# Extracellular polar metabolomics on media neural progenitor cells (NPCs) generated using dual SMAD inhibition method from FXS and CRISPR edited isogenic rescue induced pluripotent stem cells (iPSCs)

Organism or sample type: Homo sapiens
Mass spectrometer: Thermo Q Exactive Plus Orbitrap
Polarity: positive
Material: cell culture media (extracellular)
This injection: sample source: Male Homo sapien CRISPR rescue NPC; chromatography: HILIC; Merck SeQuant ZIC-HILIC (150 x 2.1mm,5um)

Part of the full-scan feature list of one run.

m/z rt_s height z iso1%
120.081 98 5.1e4 - -
122.077 100 6.0e4 - -
225.087 100 5.9e4 - -
164.070 100 5.8e4 - -
365.157 100 5.6e4 - -
228.134 100 5.4e4 - -
118.082 101 1.1e5 - -
178.115 101 1.0e5 - -
280.121 101 8.0e4 - -
198.149 101 7.6e4 - -
142.106 101 6.2e4 - -
75.056 101 5.4e4 - -
259.190 101 5.2e4 - -
241.118 101 4.4e4 - -
199.217 103 1.4e5 - -
178.129 103 8.1e4 - -
214.099 103 5.7e4 - -
172.169 103 5.0e4 - -
184.097 103 4.5e4 - -
388.342 103 4.0e4 - -
150.074 104 4.3e4 - -
211.180 105 1.5e5 - -
204.138 105 1.5e5 - -
339.311 105 1.4e5 - -
182.190 105 9.4e4 - -
497.235 105 8.2e4 - -
210.196 105 8.1e4 - -
453.209 105 7.0e4 - -
270.108 105 7.0e4 - -
192.088 105 6.6e4 - -
182.165 105 6.3e4 - -
673.340 105 5.5e4 - -
123.067 105 5.5e4 - -
96.064 105 5.1e4 - -
206.067 105 4.7e4 - -
174.102 105 4.6e4 - -
208.133 105 4.5e4 - -
409.271 105 4.3e4 - -
208.023 107 6.7e4 - -
196.133 107 6.5e4 - -
179.119 107 6.2e4 - -
178.108 107 5.8e4 - -
118.083 108 9.3e4 - -
139.106 108 5.6e4 - -
122.086 108 5.4e4 - -
468.389 110 9.4e4 - -
434.779 110 8.6e4 - -
512.415 110 7.7e4 - -
556.441 110 5.2e4 - -
628.194 111 1.5e5 - -
424.363 111 7.9e4 - -
290.189 111 6.8e4 - -
371.101 113 2.0e5 - -
223.064 113 1.3e5 - -
554.176 113 1.2e5 - -
702.212 113 1.2e5 - -
445.120 113 9.9e4 - -
776.232 113 9.9e4 - -
752.516 114 3.8e5 1 57
293.191 114 3.4e5 2 28
796.543 114 2.8e5 1 38
840.568 114 1.6e5 - -
300.199 114 1.4e5 - -
420.332 114 7.5e4 - -
421.317 116 3.0e5 - -
400.305 116 2.9e5 - -
570.386 116 1.9e5 - -
641.366 116 1.4e5 - -
414.215 116 1.4e5 - -
765.497 116 1.3e5 - -
685.393 116 1.3e5 - -
597.340 116 1.2e5 - -
304.175 116 1.1e5 - -
473.327 116 1.0e5 - -
729.420 116 7.8e4 - -
733.384 116 7.0e4 - -
495.340 116 6.5e4 - -
721.471 117 2.4e5 - -
748.486 117 1.8e5 - -
119.086 117 1.6e5 - -
733.478 117 1.6e5 - -
113.060 117 1.6e5 - -
729.475 117 1.5e5 - -
716.468 117 1.1e5 - -
745.486 117 1.1e5 - -
356.279 117 1.1e5 - -
272.222 117 1.0e5 - -
378.212 117 1.0e5 - -
705.458 117 9.9e4 - -
712.466 117 9.7e4 - -
743.482 117 9.3e4 - -
306.217 117 9.2e4 - -
738.934 117 8.9e4 - -
757.493 118 1.7e5 1 64
736.479 118 1.4e5 - -
809.526 118 1.3e5 - -
754.489 118 1.3e5 - -
744.487 118 1.2e5 - -
768.496 118 1.1e5 - -
701.458 118 9.6e4 - -
702.460 118 8.9e4 - -
725.559 118 8.7e4 - -
267.123 120 2.9e5 - -
381.286 120 1.6e5 - -
710.462 120 1.4e5 - -
698.454 120 1.4e5 1 51
730.226 120 1.3e5 - -
725.386 120 1.3e5 - -
722.806 120 1.2e5 - -
741.396 120 1.1e5 - -
709.297 120 1.0e5 - -
690.451 120 1.0e5 - -
750.988 120 9.3e4 - -
711.880 120 6.4e4 - -
121.065 121 2.9e5 - -
749.488 121 2.0e5 - -
737.483 121 1.8e5 - -
715.550 121 1.5e5 - -
731.476 121 1.4e5 - -
760.493 121 1.3e5 - -
770.502 121 1.3e5 - -
709.463 121 1.3e5 - -
717.467 121 1.3e5 - -
764.497 121 1.2e5 - -
741.571 121 1.2e5 - -
634.402 121 1.1e5 - -
725.470 121 1.1e5 - -
752.401 121 1.0e5 - -
316.212 121 9.2e4 - -
111.081 121 9.1e4 - -
733.977 121 8.6e4 - -
288.253 123 4.2e5 - -
243.183 123 4.2e5 2 28
720.469 123 2.0e5 - -
715.469 123 1.5e5 - -
724.472 123 1.2e5 - -
718.470 123 1.0e5 - -
769.498 123 1.0e5 - -
467.323 123 9.7e4 - -
764.407 123 9.4e4 - -
121.101 123 8.0e4 - -
692.450 124 1.8e5 - -
742.483 124 1.6e5 - -
746.487 124 1.3e5 - -
792.515 124 1.3e5 - -
747.487 124 1.2e5 - -
719.466 124 9.7e4 - -
709.380 124 9.0e4 - -
732.395 124 8.7e4 - -
240.180 126 2.0e5 - -
332.279 126 1.3e5 - -
748.573 126 1.2e5 - -
255.159 126 1.0e5 - -
724.384 126 9.8e4 - -
714.467 126 9.6e4 - -
228.196 127 1.6e5 - -
109.101 127 9.6e4 - -
95.086 127 7.9e4 - -
465.285 129 2.1e5 2 45
423.275 129 1.6e5 - -
443.272 130 2.7e5 2 40
421.259 130 2.5e5 2 51
399.246 130 2.5e5 2 42
377.233 130 1.5e5 - -
401.262 130 1.4e5 - -
487.299 130 1.4e5 - -
379.249 130 1.4e5 - -
445.288 130 1.2e5 2 52
824.484 130 1.2e5 - -
467.301 130 1.1e5 - -
737.477 130 1.1e5 - -
601.371 130 1.1e5 - -
557.680 130 1.0e5 - -
533.340 130 9.2e4 - -
726.473 130 8.9e4 - -
726.560 130 8.7e4 - -
169.086 130 7.9e4 - -
190.126 130 7.6e4 - -
101.060 130 7.5e4 - -
721.969 130 7.4e4 - -
615.713 130 7.0e4 - -
509.312 130 6.5e4 - -
692.406 131 4.5e5 1 35
652.411 131 4.1e5 1 33
760.460 131 3.3e5 2 89
696.437 131 3.1e5 1 34
736.432 131 2.9e5 1 36
782.473 131 2.8e5 1 33
123.081 131 2.7e5 - -
571.687 131 1.9e5 3 75
780.458 131 1.8e5 1 58
200.164 131 1.4e5 - -
740.462 131 1.4e5 - -
586.362 131 1.4e5 3 90
115.076 131 9.1e4 - -
498.310 131 8.8e4 - -
334.295 131 7.1e4 - -
99.044 131 4.9e4 - -
258.243 133 2.8e5 - -
826.499 133 1.2e5 2 75
